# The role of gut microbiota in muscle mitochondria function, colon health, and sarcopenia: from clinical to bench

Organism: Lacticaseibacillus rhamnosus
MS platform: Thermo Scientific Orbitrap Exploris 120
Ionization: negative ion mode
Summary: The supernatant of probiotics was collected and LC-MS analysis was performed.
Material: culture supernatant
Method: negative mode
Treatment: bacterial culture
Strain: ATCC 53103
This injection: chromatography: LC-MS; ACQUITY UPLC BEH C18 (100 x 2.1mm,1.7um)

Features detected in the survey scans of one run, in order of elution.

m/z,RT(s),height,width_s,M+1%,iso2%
266.1,220,1.8e5,3,-,-
488.2,220,1.8e5,4,-,-
452.3,220,1.8e5,3,-,-
667.3,220,1.7e5,3,-,-
762.4,220,1.7e5,4,-,-
95.0,220,1.7e5,4,-,-
647.3,220,1.5e5,4,-,-
258.2,220,1.5e5,2,-,-
276.1,220,1.4e5,11,-,-
250.1,220,1.4e5,9,-,-
592.8,220,1.4e5,3,-,-
325.1,220,1.4e5,4,-,-
492.2,220,1.3e5,7,-,-
479.2,220,1.3e5,3,30,-
545.3,220,1.2e5,4,-,-
138.0,220,9.4e4,5,-,-
257.1,220,9.0e4,4,-,-
321.1,220,8.7e4,5,-,-
295.1,220,7.6e4,6,-,-
616.3,220,7.3e4,5,-,-
602.3,220,7.0e4,5,-,-
504.2,220,6.6e4,9,-,-
995.5,220,6.5e4,5,-,-
683.3,220,6.0e4,5,-,-
438.2,220,5.0e4,5,-,-
348.1,220,4.6e4,3,-,-
111.0,221,1.3e6,5,-,-
218.0,221,9.9e5,5,-,-
548.1,221,7.0e5,3,25,-
201.1,221,7.0e5,3,-,-
640.3,221,6.0e5,3,38,-
403.2,221,4.2e5,4,-,-
235.0,221,2.2e5,3,-,-
540.2,221,2.2e5,4,-,-
311.1,221,2.1e5,3,-,-
72.0,221,1.7e5,4,-,-
144.0,221,1.7e5,4,-,-
558.3,221,1.6e5,4,-,-
461.2,221,9.2e4,5,-,-
667.8,221,9.1e4,3,-,-
769.4,221,8.7e4,3,-,-
1019.5,221,7.0e4,6,-,-
94.0,221,5.0e4,9,-,-
313.1,222,7.3e5,3,-,-
387.2,222,5.1e5,5,-,-
243.1,222,3.3e5,3,-,-
614.4,222,2.0e5,5,-,-
543.2,222,1.9e5,4,-,-
208.1,222,1.3e5,5,-,-
252.1,222,1.3e5,4,-,-
409.2,222,7.5e4,6,-,-
268.1,222,5.5e5,5,-,-
474.2,222,3.4e5,4,-,-
355.2,222,1.8e5,3,-,-
122.1,222,1.7e5,4,-,-
595.3,222,1.6e5,2,-,-
357.1,222,1.3e5,3,-,-
882.4,222,3.4e4,3,-,-
745.4,222,2.7e4,3,-,-
405.2,223,7.1e5,3,-,-
483.2,223,6.4e5,3,27,-
624.3,223,6.4e5,4,41,-
811.4,223,6.2e5,3,38,-
137.1,223,6.1e5,3,-,-
421.2,223,5.6e5,7,19,-
203.0,223,4.9e5,3,-,-
139.0,223,3.1e5,3,-,-
405.7,223,3.1e5,4,-,-
269.0,223,2.3e5,4,-,-
442.7,223,1.4e5,3,-,-
642.3,223,1.2e5,4,-,-
651.3,223,9.3e4,3,-,-
108.1,223,7.7e4,6,-,-
82.0,223,4.6e4,7,-,-
833.4,223,4.1e4,6,-,-
489.2,224,7.9e5,4,24,-
255.2,224,6.0e5,4,-,-
659.3,224,2.4e5,3,46,-
822.4,224,2.0e5,3,26,-
427.2,224,1.7e5,5,-,-
169.0,224,1.7e5,2,-,-
585.3,224,1.4e5,3,-,-
704.8,224,1.3e5,3,-,-
822.9,224,1.2e5,3,-,-
843.4,224,1.2e5,3,51,-
695.3,224,6.0e4,10,-,-
792.4,224,4.5e4,3,-,-
726.3,224,4.5e4,3,-,-
278.1,224,1.0e6,3,10,-
568.3,224,9.5e5,3,28,-
386.2,224,9.1e5,3,-,-
517.2,224,7.2e5,3,19,-
407.2,224,3.7e5,7,-,-
261.1,224,3.6e5,3,-,-
1143.5,224,1.1e5,3,59,-
793.4,224,7.6e4,3,-,-
559.8,224,7.0e4,4,-,-
194.1,224,3.0e4,4,-,-
598.8,225,8.6e5,5,27,-
599.3,225,6.0e5,5,-,-
430.2,225,5.7e5,5,-,-
426.2,225,3.3e5,3,-,-
636.8,225,2.2e5,3,40,-
637.3,225,1.5e5,3,-,-
639.3,225,5.7e4,3,-,-
92.0,225,5.2e4,6,-,-
539.2,225,4.7e4,4,-,-
1198.5,225,3.9e4,3,-,-
232.1,226,1.1e6,3,-,-
420.2,226,8.0e5,5,-,-
520.2,226,5.2e5,3,23,-
283.3,226,3.2e5,9,-,-
770.4,226,3.0e5,3,34,-
367.1,226,2.9e5,5,-,-
845.4,226,2.7e5,3,43,-
501.3,226,2.0e5,3,-,-
199.0,226,9.4e4,3,-,-
443.7,226,9.1e4,4,-,-
237.1,226,9.1e4,4,-,-
384.7,226,9.1e4,3,-,-
1090.6,226,6.9e4,3,57,-
721.3,226,5.5e4,3,-,-
879.4,226,5.4e4,5,-,-
806.9,226,5.4e4,5,-,-
349.1,226,5.0e4,5,-,-
121.0,226,1.3e6,3,-,-
159.0,226,1.1e6,3,-,-
315.1,226,9.9e5,3,-,-
326.1,226,8.5e5,5,14,-
319.1,226,6.5e5,3,-,-
524.2,226,5.4e5,3,27,-
550.2,226,4.4e5,3,28,-
554.3,226,3.6e5,3,25,-
285.1,226,3.5e5,3,-,-
588.1,226,3.3e5,3,-,-
257.0,226,1.7e5,3,-,-
587.2,226,1.6e5,5,-,-
435.2,226,1.3e5,5,-,-
482.2,226,1.1e5,4,-,-
874.4,226,8.5e4,3,-,-
652.3,226,5.4e4,9,-,-
673.3,226,4.2e4,3,-,-
374.1,227,5.1e5,3,-,-
200.1,227,5.1e5,3,-,-
170.0,227,3.5e5,3,-,-
338.1,227,2.3e5,4,-,-
665.3,227,2.0e5,3,-,-
347.1,227,2.0e5,9,-,-
416.2,227,1.9e5,4,-,-
640.3,227,1.8e5,4,-,-
1005.5,227,1.6e5,3,60,-
868.4,227,1.3e5,5,54,-
665.8,227,1.3e5,3,-,-
459.1,227,1.2e5,2,-,-
588.3,227,1.1e5,3,-,-
439.2,227,9.8e4,3,-,-
213.1,227,8.6e4,4,-,-
632.3,227,4.2e4,5,-,-
578.8,227,4.0e4,3,-,-
543.2,228,2.3e5,3,-,-
398.1,228,2.2e5,3,-,-
411.2,228,1.3e5,5,-,-
451.2,228,1.0e5,6,-,-
295.0,228,8.4e4,3,-,-
696.3,228,8.3e4,3,-,-
197.0,228,7.2e4,5,-,-
493.2,228,7.1e4,3,-,-
574.2,228,7.0e4,12,-,-
455.2,228,4.4e4,5,-,-
299.1,228,1.1e6,3,-,-
356.2,228,8.7e5,3,14,-
404.1,228,5.0e5,3,-,-
171.0,228,4.9e5,3,-,-
507.2,228,1.7e5,4,-,-
450.7,228,1.7e5,3,-,-
1062.5,228,1.5e5,4,60,-
633.3,228,1.0e5,5,-,-
736.4,228,5.6e4,4,-,-
708.3,228,5.2e4,6,-,-
720.3,228,4.0e4,6,-,-
302.1,229,9.3e5,3,-,-
606.8,229,5.9e5,5,25,-
212.1,229,5.0e5,4,-,-
85.0,229,4.8e5,4,-,-
607.3,229,4.6e5,4,-,-
284.1,229,2.6e5,5,-,-
169.0,229,2.5e5,3,-,-
427.2,229,1.8e5,7,-,-
496.2,229,1.3e5,5,-,-
495.7,229,1.0e5,3,-,-
96.0,229,6.9e4,17,-,-
646.3,229,4.4e4,5,-,-
163.0,230,1.4e6,4,-,-
156.0,230,1.1e6,3,-,-
296.1,230,1.0e6,3,-,-
618.3,230,5.8e5,3,33,9
335.1,230,4.3e5,3,-,-
222.1,230,2.4e5,3,-,-
716.3,230,2.2e5,3,-,-
611.3,230,2.1e5,6,-,-
429.1,230,2.0e5,5,-,-
270.1,230,1.8e5,5,-,-
140.0,230,1.6e5,3,-,-
706.8,230,9.4e4,5,-,-
536.2,230,9.3e4,8,-,-
704.3,230,8.1e4,3,-,-
288.1,230,1.2e6,5,-,-
486.2,230,7.7e5,3,-,-
802.3,230,6.7e5,3,32,-
402.2,230,6.4e5,3,-,-
744.3,230,6.0e5,4,38,-
173.1,230,5.4e5,4,-,-
428.2,230,3.0e5,5,-,-
765.4,230,3.0e5,4,36,-
382.2,230,1.9e5,5,-,-
622.3,230,1.9e5,4,-,-
112.0,230,1.8e5,5,-,-
577.3,230,1.8e5,4,-,-
446.2,230,1.6e5,13,-,-
861.9,230,1.0e5,5,-,-
513.2,230,1.0e5,10,-,-
351.1,230,7.8e4,7,-,-
516.2,230,7.0e4,11,-,-
217.0,231,1.5e6,4,-,-
442.2,231,1.2e6,3,37,-
359.2,231,1.1e6,4,14,-
248.1,231,1.0e6,4,21,-
323.1,231,7.1e5,3,-,-
556.2,231,6.9e5,3,17,13
600.3,231,6.2e5,3,-,-
712.3,231,5.8e5,4,41,-
383.1,231,5.0e5,3,-,-
273.1,231,5.0e5,6,-,-
234.1,231,4.3e5,10,-,-
970.4,231,4.3e5,3,47,-
465.2,231,3.6e5,4,-,-
403.2,231,3.2e5,5,-,-
324.1,231,3.0e5,3,-,-
230.1,231,2.9e5,5,-,-
454.2,231,2.9e5,4,-,-
621.8,231,2.8e5,3,29,-
277.1,231,2.7e5,9,-,-
549.2,231,2.2e5,5,-,-
298.1,231,2.1e5,3,-,-
561.2,231,1.9e5,4,32,-
555.2,231,1.9e5,2,-,-
469.2,231,1.8e5,3,-,-
559.2,231,1.7e5,4,-,-
570.3,231,1.7e5,4,-,-
272.1,231,1.6e5,3,-,-
462.2,231,1.5e5,5,-,-
835.4,231,1.5e5,5,-,-
537.2,231,1.3e5,2,-,-
495.2,231,1.3e5,3,-,-
381.0,231,1.2e5,4,-,-
541.2,231,1.2e5,5,-,-
344.1,231,1.2e5,10,-,-
385.1,231,1.2e5,11,-,-
539.2,231,1.0e5,5,-,-
439.1,231,1.0e5,9,-,-
196.0,231,1.0e5,5,-,-
491.3,231,9.2e4,8,-,-
631.3,231,8.7e4,9,-,-
750.3,231,8.5e4,3,-,-
606.3,231,8.2e4,7,-,-
366.1,231,7.7e4,3,-,-
362.1,232,1.5e6,3,-,-
321.1,232,1.4e6,3,12,-
433.2,232,1.3e6,3,21,-
152.1,232,1.3e6,3,-,-
224.1,232,1.2e6,3,-,-
190.1,232,1.1e6,4,-,-
487.2,232,1.1e6,3,-,-
168.0,232,1.1e6,4,-,-
250.1,232,1.0e6,4,28,-
345.1,232,9.0e5,3,-,-
204.1,232,7.0e5,4,-,-
246.1,232,7.0e5,6,28,-
206.0,232,6.6e5,3,-,-
111.0,232,6.4e5,5,-,-
165.0,232,6.3e5,6,-,-
364.1,232,5.9e5,3,-,-
387.1,232,5.8e5,5,36,-
205.0,232,5.4e5,5,-,-
260.1,232,5.1e5,3,-,-
389.2,232,5.1e5,5,-,-
634.8,232,5.0e5,3,32,-
253.1,232,4.9e5,3,-,-
478.2,232,4.7e5,3,-,-
264.1,232,4.6e5,3,-,-
635.3,232,4.1e5,3,34,-
278.1,232,4.1e5,3,-,-
464.2,232,4.0e5,4,-,-
412.2,232,3.9e5,3,-,-
354.1,232,3.7e5,3,-,-
448.2,232,3.6e5,5,-,-
374.2,232,3.5e5,3,-,-
241.1,232,3.5e5,3,-,-
353.1,232,3.2e5,3,-,-
615.3,232,3.2e5,2,-,-
318.1,232,3.1e5,5,-,-
508.2,232,2.9e5,4,-,-
429.2,232,2.9e5,3,-,-
814.9,232,2.9e5,3,-,-
337.1,232,2.8e5,6,-,-
819.4,232,2.8e5,7,44,-
313.1,232,2.6e5,3,-,-
522.2,232,2.5e5,3,30,-
815.9,232,2.4e5,3,-,-
535.2,232,2.4e5,9,-,-
207.1,232,2.4e5,5,-,-
521.2,232,2.3e5,4,-,-
576.2,232,2.3e5,2,-,-
330.1,232,2.0e5,3,-,-
167.0,232,1.8e5,4,-,-
855.4,232,1.8e5,3,-,-
532.2,232,1.8e5,5,-,-
544.3,232,1.7e5,5,43,-
504.2,232,1.6e5,3,-,-
645.3,232,1.6e5,5,-,-
172.1,232,1.6e5,9,-,-
399.1,232,1.6e5,5,-,-
436.2,232,1.3e5,5,-,-
530.2,232,1.2e5,5,-,-
328.1,232,1.2e5,8,-,-
199.1,232,1.1e5,7,-,-
457.2,232,1.1e5,4,-,-
329.1,232,9.7e4,9,-,-
184.0,232,8.9e4,9,-,-
609.3,232,7.2e4,6,-,-
343.1,232,6.9e4,7,-,-
473.1,232,1.4e6,5,47,12
218.1,232,1.3e6,3,15,20
193.0,232,1.3e6,3,-,-
416.2,232,1.1e6,3,17,-
375.1,232,9.9e5,3,-,-
405.2,232,5.9e5,3,-,-
314.1,232,5.2e5,2,-,-
203.1,232,4.8e5,7,-,-
320.1,232,4.3e5,3,-,-
458.2,232,3.6e5,3,-,-
479.2,232,3.3e5,3,30,-
213.1,232,3.1e5,2,-,-
815.4,232,2.8e5,3,-,-
701.3,232,2.2e5,5,-,-
459.2,232,2.1e5,5,-,-
565.2,232,2.0e5,4,-,-
300.1,232,1.9e5,3,-,-
500.2,232,1.6e5,5,-,-
711.3,232,1.6e5,5,-,-
494.2,232,1.5e5,13,-,-
730.3,232,1.4e5,3,-,-
297.1,232,1.4e5,7,-,-
372.2,232,1.3e5,7,-,-
235.0,232,1.2e5,13,-,-
514.2,232,1.1e5,5,-,-
571.7,232,6.8e4,7,-,-
200.1,233,9.7e5,4,-,-
229.0,233,7.1e5,3,-,-
583.3,233,6.0e5,3,-,-
584.3,233,6.0e5,3,-,-
255.2,233,5.9e5,3,-,-
301.1,233,5.2e5,4,-,-
289.1,233,4.3e5,4,-,-
281.2,233,1.3e5,50,-,-
440.2,233,9.0e4,4,-,-
463.2,233,8.3e4,6,-,-
237.0,234,1.3e6,5,6,-
291.0,234,8.0e5,2,-,-
761.3,234,3.4e5,3,41,-
587.3,234,3.3e5,4,-,-
401.1,234,3.0e5,3,-,-
236.0,234,3.0e5,9,-,-
225.1,234,2.8e5,3,-,-
503.2,234,2.1e5,3,-,-
548.2,234,2.1e5,5,-,-
499.2,234,2.0e5,4,-,-
307.1,234,1.2e5,5,-,-
708.8,234,9.3e4,3,-,-
297.2,234,8.3e4,19,-,-
757.3,234,5.9e4,6,-,-
455.2,234,4.9e4,5,-,-
420.2,234,1.4e6,5,17,10
287.1,234,1.3e6,3,-,-
560.3,234,4.6e5,3,-,-
798.4,234,4.6e5,4,50,-
460.2,234,3.6e5,5,-,-
259.1,234,3.0e5,5,-,-
679.8,234,2.6e5,5,-,-
738.3,234,2.0e5,3,-,-
398.7,234,2.0e5,7,-,-
680.3,234,1.8e5,6,33,-
378.1,234,1.4e5,5,-,-
348.1,234,1.3e5,4,-,-
319.1,234,9.7e4,3,-,-
391.1,235,7.4e5,3,-,-
795.4,235,3.6e5,8,45,-
614.3,235,2.7e5,3,-,-
843.4,235,1.5e5,3,-,-
663.3,235,1.5e5,5,-,-
